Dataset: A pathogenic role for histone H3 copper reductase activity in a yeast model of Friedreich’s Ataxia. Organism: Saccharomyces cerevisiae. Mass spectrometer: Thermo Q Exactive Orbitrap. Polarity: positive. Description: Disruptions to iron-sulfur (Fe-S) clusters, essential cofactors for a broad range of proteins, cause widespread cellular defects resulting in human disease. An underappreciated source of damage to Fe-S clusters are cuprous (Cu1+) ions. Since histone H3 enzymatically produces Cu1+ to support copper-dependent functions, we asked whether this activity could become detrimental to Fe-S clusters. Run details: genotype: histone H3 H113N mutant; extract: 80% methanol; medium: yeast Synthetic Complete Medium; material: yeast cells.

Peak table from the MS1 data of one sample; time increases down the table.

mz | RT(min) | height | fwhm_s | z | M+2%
254.0207 | 7.19 | 3.3e5 | 17 | - | -
220.6345 | 7.19 | 3.1e5 | 25 | - | -
253.6454 | 7.19 | 2.2e5 | 20 | - | -
279.1272 | 7.19 | 1.9e5 | 40 | - | -
156.1051 | 7.24 | 1.5e6 | 20 | - | -
523.1335 | 7.24 | 1.1e6 | 17 | 1 | -
178.0588 | 7.24 | 9.9e5 | 23 | - | -
258.0642 | 7.24 | 5.9e5 | 22 | - | -
193.6111 | 7.24 | 5.2e5 | 11 | - | -
258.1522 | 7.24 | 3.9e5 | 25 | - | -
257.9993 | 7.24 | 3.4e5 | 22 | - | -
110.0756 | 7.24 | 3.3e5 | 17 | - | -
95.0607 | 7.24 | 3.2e5 | 20 | - | -
110.0408 | 7.24 | 3.1e5 | 23 | - | -
146.1654 | 7.24 | 3.1e5 | 31 | - | -
230.0788 | 7.24 | 2.9e5 | 11 | - | -
258.2187 | 7.24 | 2.6e5 | 20 | - | -
333.1280 | 7.24 | 2.6e5 | 17 | - | -
83.0609 | 7.24 | 2.6e5 | 31 | - | -
311.1349 | 7.24 | 2.5e5 | 14 | - | -
110.1019 | 7.24 | 2.2e5 | 14 | - | -
280.0922 | 7.24 | 1.9e5 | 20 | - | -
425.2026 | 7.24 | 1.9e5 | 31 | - | -
104.1074 | 7.24 | 1.8e5 | 14 | - | -
413.1790 | 7.24 | 1.7e5 | 14 | - | -
332.1452 | 7.24 | 1.5e5 | 22 | - | -
110.0654 | 7.24 | 1.5e5 | 25 | - | -
488.2467 | 7.24 | 1.4e5 | 20 | - | -
140.0818 | 7.24 | 1.0e5 | 58 | - | -
111.0556 | 7.29 | 8.7e5 | 28 | - | -
371.1448 | 7.29 | 5.8e5 | 20 | - | -
200.0665 | 7.29 | 5.5e5 | 17 | - | -
90.0450 | 7.29 | 5.4e5 | 11 | - | -
111.0686 | 7.29 | 4.8e5 | 25 | - | -
228.6320 | 7.29 | 3.7e5 | 20 | - | -
522.1353 | 7.29 | 3.1e5 | 20 | - | -
139.0505 | 7.29 | 2.9e5 | 17 | - | -
125.0711 | 7.29 | 2.8e5 | 17 | - | -
138.0666 | 7.29 | 2.6e5 | 23 | - | -
132.0767 | 7.33 | 1.0e6 | 14 | - | -
112.0872 | 7.33 | 9.3e5 | 37 | - | -
81.0447 | 7.33 | 7.1e5 | 20 | - | -
258.1587 | 7.33 | 4.9e5 | 17 | - | -
110.0851 | 7.33 | 3.6e5 | 14 | - | -
90.0625 | 7.33 | 3.5e5 | 11 | - | -
424.1800 | 7.33 | 2.9e5 | 34 | - | -
93.0451 | 7.33 | 1.6e5 | 28 | - | -
233.1131 | 7.38 | 1.5e6 | 23 | 1 | -
90.0583 | 7.38 | 1.1e6 | 11 | - | -
367.0657 | 7.38 | 1.1e6 | 25 | - | -
156.0477 | 7.38 | 1.0e6 | 25 | - | -
131.0816 | 7.38 | 7.6e5 | 14 | - | -
156.1337 | 7.38 | 3.1e5 | 20 | - | -
456.2560 | 7.38 | 3.0e5 | 17 | - | -
91.0525 | 7.43 | 6.4e5 | 14 | - | -
219.6392 | 7.43 | 5.4e5 | 25 | - | -
166.0973 | 7.43 | 3.9e5 | 14 | - | -
369.0608 | 7.43 | 3.8e5 | 28 | - | -
110.0605 | 7.43 | 1.9e5 | 45 | - | -
180.0866 | 7.47 | 1.3e6 | 31 | - | -
218.1267 | 7.47 | 8.6e5 | 17 | - | -
249.6372 | 7.47 | 6.1e5 | 23 | - | -
265.0851 | 7.47 | 4.6e5 | 28 | - | -
204.0979 | 7.47 | 3.4e5 | 11 | - | -
438.2706 | 7.47 | 2.1e5 | 23 | - | -
130.0323 | 7.52 | 1.3e6 | 11 | - | -
302.1457 | 7.52 | 1.3e6 | 17 | - | -
497.4798 | 7.52 | 6.2e5 | 39 | 2 | -
249.4946 | 7.52 | 4.1e5 | 50 | - | -
169.0582 | 7.57 | 1.3e6 | 22 | - | -
164.0914 | 7.57 | 8.3e5 | 19 | - | -
130.0093 | 7.57 | 6.8e5 | 14 | - | -
130.0585 | 7.57 | 4.2e5 | 25 | - | -
112.0395 | 7.57 | 1.9e5 | 19 | - | -
85.0289 | 7.57 | 1.6e5 | 17 | - | -
345.0779 | 7.62 | 9.6e5 | 25 | 1 | -
307.1222 | 7.62 | 7.5e5 | 22 | - | -
75.0315 | 7.62 | 4.1e5 | 22 | - | -
335.1925 | 7.62 | 4.0e5 | 14 | - | -
73.7896 | 7.62 | 2.5e5 | 22 | - | -
233.6423 | 7.66 | 1.3e6 | 31 | 2 | -
131.0472 | 7.71 | 1.1e6 | 17 | - | -
130.0608 | 7.71 | 4.3e5 | 19 | - | -
364.1171 | 7.71 | 2.7e5 | 39 | - | -
91.3083 | 7.71 | 2.1e5 | 53 | - | -
130.0112 | 7.75 | 1.4e6 | 19 | - | -
288.1553 | 7.75 | 7.5e5 | 11 | - | -
148.1005 | 7.75 | 7.4e5 | 11 | - | -
494.1399 | 7.75 | 5.8e5 | 14 | - | -
133.0788 | 7.75 | 4.1e5 | 19 | - | -
810.1842 | 7.75 | 3.4e5 | 14 | - | -
352.1171 | 7.75 | 3.3e5 | 16 | - | -
284.1190 | 7.75 | 1.7e5 | 17 | - | -
397.1386 | 7.80 | 1.3e6 | 14 | - | -
272.1716 | 7.80 | 1.1e6 | 17 | - | -
130.0687 | 7.80 | 7.7e5 | 14 | - | -
469.0706 | 7.80 | 6.5e5 | 19 | - | -
133.0438 | 7.80 | 6.3e5 | 19 | - | -
146.9345 | 7.80 | 5.3e5 | 19 | - | -
321.1767 | 7.80 | 3.4e5 | 14 | - | -
